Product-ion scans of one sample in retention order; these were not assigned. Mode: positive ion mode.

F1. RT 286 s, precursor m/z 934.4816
#M/Z INTENSITY
183.152 39
211.147 30
339.207 100
340.210 17
344.132 41
366.133 18
384.146 22
410.245 50
441.312 18
457.216 17
478.271 29
557.313 18
585.277 27
656.315 69
657.319 25
688.411 66
689.415 30
803.386 30
898.520 18
913.525 25
931.533 22
934.483 28

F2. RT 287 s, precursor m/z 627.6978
#M/Z INTENSITY
70.069 31
86.099 81
118.089 23
169.136 78
179.084 28
183.152 39
197.130 42
209.095 30
228.090 27
231.174 100
245.115 28
308.128 62
318.112 23
331.097 42
336.122 63
338.140 54
348.123 57
349.110 26
356.149 38
366.134 54
384.144 71
510.810 25

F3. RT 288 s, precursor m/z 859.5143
#M/Z INTENSITY
169.136 57
197.131 41
211.147 23
212.106 24
230.117 55
231.174 30
240.101 31
258.112 65
437.209 34
441.313 34
454.236 23
559.337 24
567.321 24
615.880 34
616.381 29
730.962 50
731.463 48
731.966 25
850.509 45
851.010 49
851.511 30
859.515 100

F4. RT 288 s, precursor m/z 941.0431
#M/Z INTENSITY
169.137 35
211.148 36
231.174 54
308.129 46
331.098 41
336.124 59
338.139 45
348.123 71
366.134 79
384.146 83
441.314 75
730.963 49
731.465 44
898.521 47
899.022 49
913.526 75
914.026 77
914.530 49
931.535 72
932.038 66
932.539 41
941.043 100

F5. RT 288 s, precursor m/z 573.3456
#M/Z INTENSITY
70.069 21
86.099 43
129.068 18
167.084 28
169.136 100
183.152 17
195.079 31
197.132 52
212.106 48
213.091 24
230.117 63
231.173 34
240.102 40
241.085 18
258.112 46
310.217 16
338.139 27
355.166 15
409.214 18
437.210 22
510.809 27
511.312 17

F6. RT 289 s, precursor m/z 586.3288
#M/Z INTENSITY
70.068 14
84.048 25
102.058 12
129.068 28
167.084 67
169.137 52
195.079 58
196.084 14
197.131 36
212.106 100
213.090 46
230.117 81
240.100 25
241.087 17
258.111 25
357.710 15
507.275 16
515.784 14
528.268 12
579.992 42
580.332 42
580.662 25

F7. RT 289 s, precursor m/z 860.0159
#M/Z INTENSITY
169.136 94
197.131 65
211.147 36
212.106 39
230.117 85
231.173 41
240.101 46
258.112 97
310.217 32
338.139 37
355.167 29
409.213 31
437.210 48
441.314 43
567.321 32
615.880 44
616.381 31
730.962 60
731.464 48
850.510 49
851.011 45
860.016 100

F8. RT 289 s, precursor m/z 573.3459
#M/Z INTENSITY
70.069 29
86.099 50
129.069 22
167.084 29
169.136 100
183.152 18
195.080 29
197.131 55
212.106 64
213.091 30
230.117 68
231.173 40
240.101 38
241.086 14
258.112 52
338.139 19
367.239 15
388.747 15
409.215 22
437.210 22
510.810 21
511.311 18

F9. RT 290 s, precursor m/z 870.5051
#M/Z INTENSITY
120.082 7
129.104 5
136.080 6
156.082 5
169.135 11
212.107 5
217.135 5
226.157 5
227.110 5
230.116 6
245.133 6
258.106 5
297.201 5
455.282 6
527.286 5
583.331 5
742.448 6
807.430 5
820.965 5
821.470 5
861.999 7
870.504 100

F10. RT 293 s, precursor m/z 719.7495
#M/Z INTENSITY
86.099 40
183.152 42
194.120 23
211.148 35
230.141 44
231.174 100
258.113 22
327.175 52
339.176 26
355.170 45
357.185 80
367.170 46
375.197 31
385.182 60
483.230 35
495.231 23
513.243 36
612.273 54
624.274 25
642.285 61
643.290 27
711.403 39

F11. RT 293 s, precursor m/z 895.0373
#M/Z INTENSITY
197.132 33
199.110 34
227.106 77
230.117 45
296.201 42
300.160 33
326.176 46
328.156 30
331.166 45
341.186 32
342.187 30
395.269 29
455.272 31
475.229 85
476.228 29
583.332 100
584.340 31
626.359 40
707.416 46
725.430 94
726.435 49
895.035 27

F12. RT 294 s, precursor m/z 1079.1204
#M/Z INTENSITY
230.142 31
327.175 46
355.171 49
357.187 72
367.170 71
385.181 77
441.314 73
483.232 43
495.232 31
513.242 64
612.276 68
613.280 28
624.275 36
642.287 100
643.290 34
1036.596 28
1051.603 83
1052.104 98
1052.608 73
1053.106 40
1070.118 34
1079.120 28

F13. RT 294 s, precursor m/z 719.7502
#M/Z INTENSITY
86.099 65
183.152 44
194.120 29
211.148 40
230.143 59
231.174 99
258.114 28
327.174 57
339.176 28
355.171 60
357.186 100
367.172 77
375.199 42
385.182 79
483.232 42
513.244 49
612.276 54
613.279 32
624.277 31
642.286 65
643.288 36
711.406 41

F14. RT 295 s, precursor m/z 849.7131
#M/Z INTENSITY
110.074 8
120.084 13
147.079 8
223.158 5
244.133 52
245.135 10
251.155 7
278.154 6
296.165 9
341.187 100
342.190 23
347.189 8
365.200 40
366.200 9
367.238 4
392.231 4
395.236 10
450.289 5
478.286 22
479.290 5
488.256 5
526.279 7

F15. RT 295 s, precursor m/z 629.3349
#M/Z INTENSITY
86.099 59
120.084 100
136.079 51
165.057 37
182.085 51
199.184 16
212.076 12
248.098 16
295.171 36
309.133 14
327.143 14
337.126 18
339.210 14
355.137 17
373.151 12
420.203 12
468.224 14
548.263 25
578.271 21
596.286 16
619.302 36
620.301 15

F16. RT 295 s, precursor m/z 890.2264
#M/Z INTENSITY
120.084 15
147.078 8
195.116 8
227.106 8
230.118 8
244.134 41
245.120 27
251.154 7
278.154 8
296.163 7
296.201 8
326.176 10
341.188 100
342.191 23
395.235 9
473.222 7
475.232 8
488.259 7
526.280 10
527.287 8
583.332 19
725.433 8

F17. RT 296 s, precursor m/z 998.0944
#M/Z INTENSITY
101.074 15
136.078 17
211.148 13
231.175 11
249.164 27
258.113 37
277.160 20
292.135 14
405.220 53
406.223 13
421.179 15
441.315 28
534.265 53
535.267 14
730.388 13
730.965 15
731.465 12
843.474 17
882.510 15
883.010 13
939.555 12
998.094 100

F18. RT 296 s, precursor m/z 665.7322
#M/Z INTENSITY
70.069 15
86.100 47
101.074 29
136.079 100
169.137 40
183.153 25
197.132 29
211.148 19
230.117 27
231.174 63
241.087 14
249.164 93
250.168 15
258.113 52
277.159 38
292.134 36
405.220 66
406.223 17
421.180 20
510.810 14
534.266 41
535.267 13

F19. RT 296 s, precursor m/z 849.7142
#M/Z INTENSITY
110.075 11
120.083 12
147.080 9
183.155 5
211.149 7
223.157 6
244.133 46
245.135 11
251.155 8
278.154 6
296.165 10
341.188 100
342.191 20
347.187 9
365.199 36
366.199 7
377.225 6
395.238 9
478.284 16
488.254 5
526.276 4
673.349 5

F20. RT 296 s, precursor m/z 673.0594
#M/Z INTENSITY
70.070 9
86.100 25
101.074 13
136.079 100
137.080 10
169.136 25
181.099 9
183.151 16
197.132 13
211.147 10
212.105 7
230.117 12
231.175 23
249.162 54
250.165 10
258.112 18
277.158 23
292.132 15
338.143 9
405.220 21
421.178 11
534.261 15

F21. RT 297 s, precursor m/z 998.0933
#M/Z INTENSITY
101.074 29
136.078 29
169.137 19
197.132 18
211.148 23
231.174 19
249.163 50
258.113 58
277.159 30
292.133 24
314.176 19
405.220 80
406.223 21
421.178 23
441.313 41
534.264 69
535.269 19
730.387 19
730.960 20
843.471 20
882.509 20
998.092 100

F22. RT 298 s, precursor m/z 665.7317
#M/Z INTENSITY
70.069 20
86.100 56
101.074 26
136.078 100
169.136 41
181.100 15
183.153 28
197.132 28
211.148 29
230.118 24
231.175 72
241.086 19
249.163 95
250.169 25
258.113 52
277.158 37
292.133 48
310.218 20
405.220 62
421.178 17
534.265 52
535.266 17

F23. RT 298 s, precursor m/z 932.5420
#M/Z INTENSITY
183.152 11
229.104 11
324.179 8
339.210 25
340.210 8
341.187 12
342.190 21
347.180 11
410.247 26
460.261 7
470.251 28
471.256 7
541.289 40
542.292 12
557.319 15
660.363 10
670.406 8
688.359 31
689.362 14
801.445 28
802.445 13
932.542 100

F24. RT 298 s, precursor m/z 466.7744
#M/Z INTENSITY
86.100 34
104.057 14
120.083 100
132.105 29
172.115 12
183.153 39
184.156 9
200.107 18
201.108 30
206.102 10
211.146 28
228.174 11
229.106 29
242.155 17
324.180 19
339.209 63
340.206 17
342.189 42
347.175 9
359.218 20
410.247 37
411.246 10

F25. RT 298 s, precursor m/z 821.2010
#M/Z INTENSITY
110.074 13
120.084 19
136.077 10
147.080 10
166.065 11
183.151 8
211.149 10
223.160 11
226.123 8
234.127 18
244.134 58
245.134 17
251.154 63
252.156 9
278.156 9
296.167 8
341.187 100
342.189 19
364.241 33
365.237 9
395.235 8
526.276 9

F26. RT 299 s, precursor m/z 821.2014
#M/Z INTENSITY
101.074 11
110.074 11
120.084 27
136.078 11
147.079 14
166.067 14
183.152 12
195.115 12
211.149 11
217.136 10
223.159 20
234.127 17
244.134 76
245.134 16
251.154 76
263.143 10
341.188 100
342.189 25
364.240 52
365.242 14
395.236 11
574.379 9

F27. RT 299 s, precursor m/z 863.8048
#M/Z INTENSITY
101.074 22
120.083 19
136.077 40
143.123 17
169.137 47
197.131 56
217.137 16
231.175 20
233.132 29
244.132 43
245.117 17
251.155 21
258.113 16
261.126 16
314.176 26
326.175 15
328.228 78
341.188 100
342.189 26
455.269 14
649.334 26
649.832 19

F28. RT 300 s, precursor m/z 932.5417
#M/Z INTENSITY
120.084 21
136.078 26
183.156 13
197.133 16
211.151 16
217.133 15
226.166 12
244.132 42
245.135 21
251.153 13
278.157 15
314.175 17
339.209 13
340.168 19
341.187 100
342.189 23
347.177 11
470.249 10
583.333 17
674.351 11
802.443 13
932.540 30

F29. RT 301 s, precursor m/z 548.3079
#M/Z INTENSITY
86.100 53
104.056 19
120.083 48
123.047 25
136.079 100
165.058 79
182.085 62
183.153 45
200.107 24
201.108 16
211.147 24
229.104 30
324.180 16
339.209 70
340.213 21
342.191 37
347.176 25
410.247 63
411.250 16
470.251 47
541.289 55
542.290 18

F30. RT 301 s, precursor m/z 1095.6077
#M/Z INTENSITY
332.205 8
339.210 30
341.189 13
342.192 16
347.180 8
410.248 23
460.262 9
470.252 26
541.289 40
542.291 11
557.318 16
660.363 10
670.406 15
688.359 42
689.363 13
783.485 15
801.446 39
802.450 21
803.449 8
914.532 33
915.531 19
1095.608 100

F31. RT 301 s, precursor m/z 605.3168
#M/Z INTENSITY
86.099 22
101.074 18
120.083 100
121.087 10
132.104 10
183.152 26
211.149 14
245.188 28
278.132 10
297.096 10
325.092 19
327.107 23
337.091 15
339.209 73
340.209 11
345.117 17
355.102 41
356.108 11
356.160 9
373.112 14
410.248 35
411.251 11

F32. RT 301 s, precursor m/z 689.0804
#M/Z INTENSITY
86.100 14
120.084 14
136.078 8
156.141 100
157.145 9
181.100 6
183.153 12
211.149 5
230.120 6
231.176 18
244.133 5
258.113 6
319.207 26
326.171 5
347.204 20
355.103 5
410.248 9
421.184 6
475.265 22
476.269 9
604.309 29
605.308 6

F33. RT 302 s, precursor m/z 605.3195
#M/Z INTENSITY
86.100 26
101.075 11
120.084 100
183.153 22
211.149 15
228.180 11
245.192 25
297.102 13
325.093 26
327.109 21
332.152 9
337.093 14
339.209 61
340.213 16
345.118 26
355.104 40
363.128 12
373.114 17
410.248 42
411.251 16
535.232 10
565.244 13

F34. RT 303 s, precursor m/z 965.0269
#M/Z INTENSITY
86.100 48
120.084 89
136.079 100
169.138 82
197.133 55
231.176 80
292.136 65
421.179 48
441.318 47
443.269 43
556.359 43
615.887 44
638.405 68
638.906 45
640.378 41
730.969 49
858.490 54
858.823 48
907.517 57
907.847 41
945.214 51
945.543 45

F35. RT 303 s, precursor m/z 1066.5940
#M/Z INTENSITY
169.137 11
197.134 13
217.139 15
244.131 12
245.119 100
246.124 10
296.203 15
341.191 20
342.190 12
427.268 9
453.249 9
455.270 23
537.309 12
544.285 9
556.346 9
583.335 46
584.338 21
638.365 27
827.440 21
828.450 11
1032.635 16
1048.578 9

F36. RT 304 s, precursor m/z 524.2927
#M/Z INTENSITY
86.100 38
101.074 14
120.084 67
132.105 27
153.069 10
171.080 74
172.112 14
183.153 86
184.157 10
200.109 21
211.149 45
219.085 56
228.177 11
233.169 10
245.191 15
247.080 18
339.210 100
340.212 22
344.135 23
347.180 17
410.250 50
411.251 14

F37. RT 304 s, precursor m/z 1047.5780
#M/Z INTENSITY
183.154 31
211.151 16
339.211 100
340.213 16
344.135 30
347.180 24
410.250 45
457.220 23
460.265 13
525.276 14
557.319 28
585.281 33
591.363 23
656.323 84
657.324 30
801.505 39
802.505 14
803.394 58
804.394 33
916.482 56
917.482 29
1047.575 57

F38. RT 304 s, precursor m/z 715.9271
#M/Z INTENSITY
101.075 15
110.074 18
159.095 15
183.154 17
188.076 48
205.103 37
211.149 28
242.156 20
251.156 23
292.135 66
324.237 17
347.190 14
365.202 100
366.204 26
393.244 38
393.748 18
402.185 20
450.290 15
478.289 76
479.293 20
688.430 49
689.437 29

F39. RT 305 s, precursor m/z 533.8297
#M/Z INTENSITY
70.069 8
86.100 9
130.068 6
146.063 22
159.096 28
183.154 57
184.157 11
188.075 100
189.077 10
205.103 32
211.149 81
212.152 12
242.155 6
292.134 17
296.240 6
306.222 6
308.206 8
324.235 28
325.239 6
421.290 19
452.296 9
506.384 12

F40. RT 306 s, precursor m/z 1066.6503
#M/Z INTENSITY
86.099 7
120.088 7
183.152 12
197.132 6
211.150 19
244.134 10
324.235 23
326.178 6
340.165 6
341.190 22
421.288 7
437.319 6
452.300 10
534.380 10
539.328 6
640.377 6
647.468 14
743.427 32
744.424 15
775.523 9
862.554 7
1066.653 100

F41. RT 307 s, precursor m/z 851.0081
#M/Z INTENSITY
86.100 16
169.138 66
183.153 28
197.133 15
211.149 31
231.175 48
324.235 16
338.142 62
339.146 11
409.217 57
410.221 14
437.213 100
438.216 26
441.317 37
442.318 11
550.299 35
551.301 10
607.322 16
630.854 10
631.356 10
679.884 10
711.409 12

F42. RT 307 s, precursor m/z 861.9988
#M/Z INTENSITY
70.070 3
169.137 16
183.154 8
211.149 9
231.175 15
324.234 4
338.142 14
409.217 15
410.220 4
437.213 24
438.217 7
441.317 10
442.322 3
550.298 10
551.301 3
607.325 4
630.850 4
741.958 4
742.460 4
812.461 5
812.963 5
861.999 100

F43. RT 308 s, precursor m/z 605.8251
#M/Z INTENSITY
70.069 13
86.100 23
120.084 39
136.079 57
165.059 55
171.081 47
182.086 67
183.089 14
183.153 41
200.106 26
211.149 29
219.085 54
247.080 21
295.172 32
313.192 14
339.210 100
344.135 13
347.182 22
410.248 58
411.248 13
529.318 14
557.316 26

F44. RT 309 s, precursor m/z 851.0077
#M/Z INTENSITY
70.069 12
86.101 18
129.106 11
136.079 11
169.138 85
183.154 39
197.133 19
211.148 38
231.175 43
324.235 16
338.141 69
339.146 14
409.218 56
410.222 12
437.212 100
438.214 24
441.317 39
442.320 11
550.299 25
551.301 11
607.327 16
630.850 13

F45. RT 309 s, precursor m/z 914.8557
#M/Z INTENSITY
199.112 30
226.124 31
227.108 82
249.131 26
296.203 20
326.179 46
340.168 47
342.188 26
425.258 18
453.256 54
455.273 37
475.232 90
476.238 24
540.293 16
583.335 100
584.340 31
635.365 18
638.364 38
653.376 76
654.380 31
809.435 18
908.504 20

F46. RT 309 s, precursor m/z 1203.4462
#M/Z INTENSITY
136.079 46
169.138 56
197.133 44
211.150 39
231.176 56
258.114 40
292.137 37
421.182 51
426.242 55
441.316 100
539.329 67
615.886 42
730.968 87
731.468 94
731.967 36
735.455 48
939.539 45
1094.688 50
1117.286 37
1117.622 49
1151.711 81
1152.723 58

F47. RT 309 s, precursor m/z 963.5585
#M/Z INTENSITY
70.069 32
86.100 32
120.084 69
136.079 100
169.138 79
197.132 54
211.149 42
226.123 30
227.108 70
231.175 62
292.135 44
326.177 52
342.189 34
421.182 33
441.320 30
455.273 39
475.233 61
539.331 43
583.334 72
638.368 30
731.467 30
852.818 39

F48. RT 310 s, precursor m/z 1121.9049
#M/Z INTENSITY
120.084 63
136.079 58
169.137 100
185.169 46
197.133 88
211.149 45
213.165 47
227.107 52
231.174 57
292.136 45
310.218 66
421.180 56
441.318 77
475.231 71
583.335 88
615.884 38
730.968 73
731.470 75
744.096 48
1008.565 46
1008.902 44
1094.692 48

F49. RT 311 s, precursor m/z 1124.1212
#M/Z INTENSITY
120.084 54
136.079 79
169.137 100
185.169 56
197.133 87
213.165 66
227.108 41
231.175 76
310.219 78
421.180 48
441.314 77
475.230 50
583.334 48
730.967 87
731.468 75
743.759 43
744.092 58
831.149 42
1008.565 65
1008.900 62
1009.237 44
1094.693 56

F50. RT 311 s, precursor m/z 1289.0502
#M/Z INTENSITY
120.082 8
199.113 9
227.105 35
249.133 8
326.175 32
340.167 11
341.188 14
342.186 9
395.276 9
453.258 8
455.277 14
475.232 100
476.232 20
555.340 9
583.336 59
584.338 26
603.302 10
638.362 18
888.484 10
1032.631 20
1057.563 20
1058.566 18

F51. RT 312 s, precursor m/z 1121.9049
#M/Z INTENSITY
120.084 63
136.079 70
169.138 100
185.168 49
197.132 92
211.149 41
213.164 60
227.106 41
231.176 61
258.113 46
292.134 58
296.202 46
310.219 88
326.177 37
421.184 52
441.317 73
583.334 55
730.966 66
731.468 42
744.093 40
744.426 42
793.116 43

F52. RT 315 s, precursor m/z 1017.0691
#M/Z INTENSITY
120.084 60
136.079 68
169.137 33
173.133 32
197.132 58
201.127 51
217.136 38
226.124 41
227.108 62
245.134 41
296.201 41
300.197 69
326.177 45
340.168 34
341.189 32
342.189 41
392.203 43
455.273 47
475.232 72
583.333 100
584.340 40
638.361 48

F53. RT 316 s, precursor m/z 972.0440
#M/Z INTENSITY
86.100 43
120.084 100
136.078 97
169.138 83
188.096 56
197.133 76
221.133 46
231.175 90
249.129 40
251.144 66
258.112 51
269.155 77
279.140 85
287.165 47
292.136 51
297.152 62
421.181 41
441.317 40
730.964 44
731.470 47
788.399 41
861.939 40

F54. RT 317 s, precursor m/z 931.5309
#M/Z INTENSITY
120.084 37
136.079 76
143.122 80
169.137 48
197.133 48
211.148 44
231.175 100
233.133 74
261.128 47
292.135 53
421.181 41
441.314 42
613.814 54
649.335 97
649.834 72
650.337 39
722.867 58
723.370 47
734.389 42
779.411 58
779.914 57
836.455 38

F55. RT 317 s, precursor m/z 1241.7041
#M/Z INTENSITY
441.316 98
649.334 77
649.835 60
730.964 84
731.469 64
734.389 75
734.889 59
807.922 71
808.424 54
864.466 89
864.970 77
865.466 43
921.010 73
921.513 64
1046.540 42
1094.693 53
1131.091 88
1131.597 90
1132.097 50
1151.713 100
1152.714 56
1241.707 70

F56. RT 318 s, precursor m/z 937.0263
#M/Z INTENSITY
86.100 54
101.074 29
120.083 100
136.078 86
143.121 51
169.137 58
183.152 36
187.147 30
197.132 44
211.148 35
217.136 38
226.123 36
231.176 53
233.132 47
245.132 28
261.128 35
292.133 29
326.177 26
395.239 28
441.314 30
649.333 27
649.833 33

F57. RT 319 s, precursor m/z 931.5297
#M/Z INTENSITY
86.100 59
120.084 77
136.079 84
143.121 61
169.137 68
183.153 49
197.131 54
211.148 49
231.175 100
233.133 72
261.127 48
292.133 42
441.317 39
613.809 37
649.331 92
649.834 58
650.337 37
722.867 45
723.370 42
779.412 47
779.913 44
836.455 40

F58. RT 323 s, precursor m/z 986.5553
#M/Z INTENSITY
86.099 46
110.073 28
120.084 67
136.078 100
169.136 61
181.100 31
183.153 36
197.131 57
211.148 40
231.173 48
258.112 34
278.155 26
292.133 47
310.216 27
367.240 28
395.233 30
421.177 32
441.312 39
730.963 38
731.464 32
742.381 46
742.886 36

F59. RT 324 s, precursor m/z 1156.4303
#M/Z INTENSITY
86.099 39
120.084 81
136.079 69
169.136 68
185.095 51
197.131 52
217.136 82
226.158 61
231.173 66
233.098 100
245.132 65
261.095 54
326.176 38
395.233 40
421.177 38
441.313 43
714.387 43
730.964 65
731.469 51
1094.685 39
1151.712 66
1152.714 58

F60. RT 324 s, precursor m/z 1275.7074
#M/Z INTENSITY
199.111 14
227.106 47
245.127 13
296.203 14
326.177 32
340.165 23
342.187 12
409.247 21
455.270 18
475.229 100
476.227 25
583.331 78
584.333 27
603.290 13
638.357 41
639.360 13
908.497 13
1032.623 32
1033.617 15
1057.548 46
1058.560 21
1059.558 16

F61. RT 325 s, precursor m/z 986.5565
#M/Z INTENSITY
86.100 36
110.075 28
120.083 98
136.078 100
169.136 67
181.099 31
183.151 48
197.132 59
211.148 41
226.122 29
231.173 63
258.112 48
292.133 51
326.175 29
395.233 31
421.175 46
441.314 39
526.268 32
730.961 30
731.463 44
742.382 41
742.881 41

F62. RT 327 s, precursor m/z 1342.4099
#M/Z INTENSITY
227.105 37
300.193 17
326.174 41
340.167 16
342.186 12
455.271 16
463.259 11
475.227 100
476.231 23
583.331 77
584.334 19
638.357 31
639.355 11
707.385 13
933.549 11
968.032 11
1032.617 30
1033.626 15
1057.550 42
1058.555 28
1059.557 11
1071.601 12

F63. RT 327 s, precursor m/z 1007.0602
#M/Z INTENSITY
120.084 29
136.078 30
199.110 26
201.126 35
226.123 34
227.104 57
300.196 45
326.174 46
340.163 55
342.184 25
365.221 24
453.251 34
455.272 30
463.260 24
475.227 100
476.233 22
537.306 21
583.329 91
584.332 32
638.358 45
809.428 22
968.531 23

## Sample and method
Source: Bos taurus (cow) with fermenting bacteria
Instrument: maXis
Preparation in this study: Ethanol-water extraction (FoodOmics protocol); C18 reverse-phase UHPLC, Bruker maXis Impact HD, ESI positive, MS and MS/MS; sulfadimethoxine internal standard.
Sample: brand: Kroger; extract: ethanol-water (19:1); material: yogurt; method: C18 reverse phase, positive ESI, maXis Impact
Project: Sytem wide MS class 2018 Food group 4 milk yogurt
